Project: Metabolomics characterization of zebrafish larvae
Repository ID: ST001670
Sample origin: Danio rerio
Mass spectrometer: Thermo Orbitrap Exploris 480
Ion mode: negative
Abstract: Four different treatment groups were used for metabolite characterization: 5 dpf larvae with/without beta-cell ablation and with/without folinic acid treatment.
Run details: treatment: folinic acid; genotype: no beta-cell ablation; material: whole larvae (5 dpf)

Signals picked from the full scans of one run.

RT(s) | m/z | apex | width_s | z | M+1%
439 | 530.137 | 1.4e6 | 4 | - | -
439 | 102.056 | 1.3e6 | 6 | - | -
439 | 267.072 | 1.0e6 | 7 | 1 | 20
439 | 187.092 | 8.7e5 | 4 | - | -
439 | 493.070 | 7.9e5 | 3 | - | -
439 | 285.113 | 7.0e5 | 4 | - | -
440 | 152.060 | 5.0e7 | 5 | - | -
440 | 146.046 | 3.1e7 | 5 | 1 | 6
440 | 151.056 | 4.4e6 | 5 | - | -
440 | 134.049 | 2.8e6 | 6 | - | -
440 | 128.035 | 2.3e6 | 6 | 1 | 8
440 | 184.986 | 7.7e5 | 9 | - | -
440 | 150.053 | 7.1e5 | 5 | - | -
441 | 78.959 | 1.2e7 | 9 | - | -
441 | 250.037 | 7.0e6 | 5 | - | -
441 | 244.023 | 5.3e6 | 5 | 1 | 6
441 | 192.018 | 3.7e6 | 6 | - | -
441 | 617.018 | 1.2e6 | 4 | - | -
441 | 107.066 | 1.1e6 | 7 | - | -
441 | 249.033 | 6.5e5 | 5 | - | -
442 | 96.970 | 9.7e7 | 5 | - | -
442 | 210.028 | 4.9e7 | 6 | 1 | 5
442 | 176.936 | 3.6e7 | 9 | - | -
442 | 308.005 | 1.5e7 | 5 | 1 | 4
442 | 283.053 | 1.2e7 | 5 | - | -
442 | 405.983 | 1.0e7 | 5 | 1 | 5
442 | 421.064 | 4.2e6 | 5 | 1 | 11
442 | 185.076 | 4.0e6 | 7 | - | -
442 | 519.041 | 3.3e6 | 5 | 1 | 9
442 | 565.048 | 3.0e6 | 6 | 1 | 19
442 | 228.082 | 2.5e6 | 7 | - | -
442 | 582.092 | 1.8e6 | 6 | - | -
442 | 503.959 | 1.7e6 | 4 | - | -
442 | 222.062 | 1.4e6 | 8 | - | -
442 | 92.035 | 8.5e5 | 7 | - | -
442 | 282.050 | 8.3e5 | 5 | - | -
442 | 211.026 | 6.4e5 | 6 | - | -
442 | 231.082 | 7.4e5 | 7 | - | -
443 | 320.062 | 3.0e7 | 5 | 1 | 12
443 | 513.171 | 8.1e6 | 3 | 1 | 6
443 | 277.033 | 6.8e6 | 6 | 1 | 8
443 | 179.056 | 2.5e6 | 7 | 1 | 14
443 | 239.131 | 2.5e6 | 3 | - | -
443 | 240.051 | 2.4e6 | 4 | 1 | 12
443 | 512.168 | 1.9e6 | 3 | - | -
443 | 611.148 | 1.7e6 | 4 | - | -
443 | 282.118 | 1.3e6 | 3 | - | -
443 | 158.925 | 9.4e5 | 9 | - | -
443 | 197.102 | 6.4e5 | 3 | - | -
443 | 89.024 | 6.4e5 | 9 | - | -
444 | 302.135 | 2.8e8 | 3 | 1 | 0
444 | 400.113 | 5.6e7 | 5 | 1 | 1
444 | 301.131 | 5.3e7 | 3 | - | -
444 | 96.960 | 4.6e7 | 7 | - | -
444 | 284.125 | 2.9e7 | 3 | - | -
444 | 194.938 | 1.5e7 | 7 | - | -
444 | 300.128 | 1.1e7 | 3 | - | -
444 | 399.110 | 1.1e7 | 5 | - | -
444 | 426.022 | 9.4e6 | 5 | 1 | 11
444 | 620.719 | 6.4e6 | 4 | 1 | 8
444 | 194.928 | 6.4e6 | 4 | - | -
444 | 418.028 | 6.2e6 | 4 | 1 | 16
444 | 283.121 | 5.8e6 | 3 | - | -
444 | 198.106 | 4.5e6 | 3 | - | -
444 | 620.217 | 4.4e6 | 3 | 1 | 6
444 | 619.715 | 2.6e6 | 4 | - | -
444 | 299.125 | 2.6e6 | 3 | - | -
444 | 398.106 | 2.6e6 | 3 | - | -
444 | 98.956 | 2.2e6 | 6 | - | -
444 | 285.963 | 2.0e6 | 5 | - | -
444 | 605.278 | 1.4e6 | 3 | - | -
444 | 441.041 | 1.3e6 | 5 | - | -
444 | 269.968 | 1.3e6 | 9 | - | -
444 | 307.996 | 1.2e6 | 5 | - | -
444 | 555.622 | 1.2e6 | 3 | - | -
444 | 555.120 | 1.0e6 | 3 | - | -
444 | 402.099 | 9.6e5 | 3 | - | -
444 | 619.214 | 8.3e5 | 3 | - | -
444 | 429.163 | 8.0e5 | 3 | - | -
444 | 196.933 | 7.9e5 | 7 | - | -
444 | 75.535 | 7.7e5 | 3 | - | -
444 | 498.089 | 7.1e5 | 6 | - | -
444 | 475.143 | 6.1e5 | 3 | - | -
446 | 96.970 | 1.3e8 | 5 | - | -
446 | 194.946 | 6.1e7 | 9 | 1 | 0
446 | 292.923 | 1.1e7 | 7 | - | -
446 | 267.058 | 7.0e6 | 4 | - | -
446 | 132.030 | 5.8e6 | 5 | 1 | 4
446 | 365.036 | 1.8e6 | 3 | - | -
446 | 414.018 | 1.4e6 | 4 | - | -
446 | 98.974 | 1.1e6 | 10 | - | -
446 | 231.099 | 9.5e5 | 5 | - | -
446 | 230.007 | 8.8e5 | 5 | - | -
446 | 334.066 | 8.6e5 | 4 | - | -
446 | 261.073 | 8.1e5 | 3 | - | -
446 | 402.995 | 7.3e5 | 4 | - | -
446 | 88.988 | 1.2e6 | 3 | - | -
446 | 289.033 | 1.2e6 | 4 | - | -
446 | 760.079 | 8.0e5 | 4 | 1 | 22
446 | 334.112 | 7.5e5 | 4 | - | -
447 | 345.009 | 3.9e6 | 6 | - | -
447 | 690.152 | 1.5e6 | 4 | - | -
447 | 357.000 | 1.5e6 | 5 | - | -
447 | 255.126 | 1.2e6 | 4 | - | -
447 | 788.128 | 1.1e6 | 4 | - | -
447 | 254.913 | 9.9e5 | 5 | - | -
447 | 662.102 | 8.9e5 | 5 | 1 | 26
447 | 493.009 | 8.6e5 | 5 | - | -
447 | 560.089 | 7.0e5 | 4 | - | -
447 | 689.149 | 6.4e5 | 4 | - | -
448 | 363.020 | 9.6e5 | 5 | - | -
448 | 108.013 | 8.2e5 | 4 | - | -
448 | 259.022 | 6.6e6 | 5 | 1 | 8
448 | 265.043 | 4.6e6 | 5 | - | -
448 | 174.947 | 3.7e6 | 7 | - | -
448 | 312.464 | 3.6e6 | 5 | 2 | 27
448 | 252.491 | 1.0e6 | 6 | - | -
448 | 625.934 | 6.6e5 | 4 | 1 | 27
448 | 361.452 | 6.6e5 | 4 | 2 | 24
448 | 88.040 | 6.2e5 | 4 | - | -
449 | 505.988 | 2.0e7 | 5 | 1 | 12
449 | 284.978 | 4.3e6 | 5 | 2 | 23
449 | 263.475 | 1.9e6 | 5 | 2 | 22
449 | 521.007 | 1.7e6 | 6 | - | -
449 | 92.047 | 9.7e5 | 2 | - | -
449 | 587.979 | 9.2e5 | 5 | 1 | 25
449 | 293.486 | 7.7e5 | 5 | 2 | 30
449 | 516.973 | 6.5e5 | 4 | 2 | 35
450 | 305.069 | 1.2e7 | 3 | 2 | 23
450 | 318.093 | 7.6e6 | 4 | - | -
450 | 611.145 | 5.5e6 | 4 | 1 | 24
450 | 637.194 | 4.0e6 | 4 | - | -
450 | 317.592 | 3.1e6 | 3 | - | -
450 | 311.581 | 3.0e6 | 3 | - | -
450 | 203.067 | 2.9e6 | 4 | 1 | 5
450 | 636.191 | 1.5e6 | 4 | - | -
450 | 624.169 | 1.4e6 | 4 | 1 | 16
450 | 317.090 | 9.4e5 | 4 | - | -
450 | 306.066 | 9.2e5 | 4 | 2 | 25
450 | 184.010 | 8.5e5 | 11 | - | -
450 | 217.003 | 7.9e5 | 13 | - | -
450 | 111.009 | 7.2e5 | 7 | - | -
450 | 201.026 | 6.5e5 | 10 | 1 | 14
450 | 271.034 | 1.1e6 | 5 | - | -
451 | 92.048 | 4.2e6 | 5 | - | -
451 | 275.125 | 9.1e5 | 5 | 1 | 19
452 | 78.959 | 2.6e6 | 3 | - | -
452 | 88.040 | 7.1e6 | 5 | 1 | 3
452 | 167.092 | 6.1e6 | 4 | - | -
453 | 130.062 | 5.1e6 | 5 | 1 | 4
453 | 173.093 | 3.1e6 | 6 | 1 | 7
453 | 482.961 | 2.0e6 | 5 | 1 | 11
453 | 402.995 | 1.0e6 | 5 | 1 | 12
453 | 493.984 | 8.3e5 | 5 | - | -
453 | 228.039 | 7.6e5 | 5 | - | -
454 | 78.959 | 1.7e6 | 7 | - | -
455 | 243.099 | 3.4e6 | 5 | 1 | 11
455 | 481.977 | 6.5e5 | 5 | 1 | 9
456 | 191.020 | 2.8e7 | 22 | 1 | 7
456 | 140.012 | 2.1e6 | 6 | - | -
456 | 197.040 | 1.4e6 | 22 | - | -
456 | 237.989 | 6.6e5 | 6 | - | -
457 | 74.025 | 2.5e6 | 3 | 1 | 4
457 | 521.983 | 6.8e5 | 6 | 1 | 13
458 | 118.051 | 3.5e6 | 7 | 1 | 5
458 | 316.117 | 1.1e6 | 5 | 1 | 11
458 | 299.101 | 9.6e5 | 5 | 1 | 10
459 | 182.111 | 1.8e6 | 5 | - | -
462 | 243.039 | 2.5e6 | 7 | 1 | 5
462 | 145.062 | 2.9e7 | 6 | 1 | 6
462 | 214.049 | 3.3e6 | 5 | 1 | 5
462 | 152.073 | 3.3e6 | 6 | - | -
462 | 127.051 | 2.1e6 | 4 | 1 | 5
462 | 425.081 | 1.2e6 | 5 | 1 | 13
462 | 168.043 | 1.0e6 | 9 | - | -
462 | 328.128 | 1.0e6 | 5 | 1 | 10
462 | 225.065 | 9.2e5 | 9 | - | -
462 | 280.036 | 6.6e5 | 8 | - | -
464 | 96.970 | 6.7e6 | 13 | - | -
464 | 242.080 | 1.5e6 | 12 | 1 | 8
464 | 228.064 | 6.6e5 | 9 | 1 | 7
466 | 104.035 | 9.6e6 | 5 | 1 | 4
467 | 131.046 | 2.6e6 | 8 | 1 | 5
467 | 276.098 | 7.4e5 | 5 | - | -
471 | 731.803 | 1.5e6 | 6 | 2 | 143
471 | 731.301 | 7.1e5 | 6 | - | -
474 | 815.338 | 1.5e6 | 6 | - | -
475 | 815.839 | 2.8e6 | 6 | 2 | 153
477 | 155.002 | 1.0e6 | 96 | - | -
477 | 85.004 | 6.6e5 | 5 | - | -
478 | 222.062 | 6.6e5 | 5 | 1 | 10
478 | 899.876 | 1.2e6 | 6 | - | -
478 | 179.056 | 6.9e5 | 6 | 1 | 5
478 | 239.077 | 6.4e5 | 5 | 1 | 12
478 | 899.374 | 6.3e5 | 6 | - | -
482 | 260.125 | 8.4e5 | 6 | 1 | 11
482 | 85.004 | 6.4e5 | 8 | - | -
489 | 154.062 | 4.2e6 | 41 | 1 | 7
492 | 221.060 | 1.9e6 | 8 | 1 | 8
492 | 245.097 | 1.9e6 | 7 | - | -
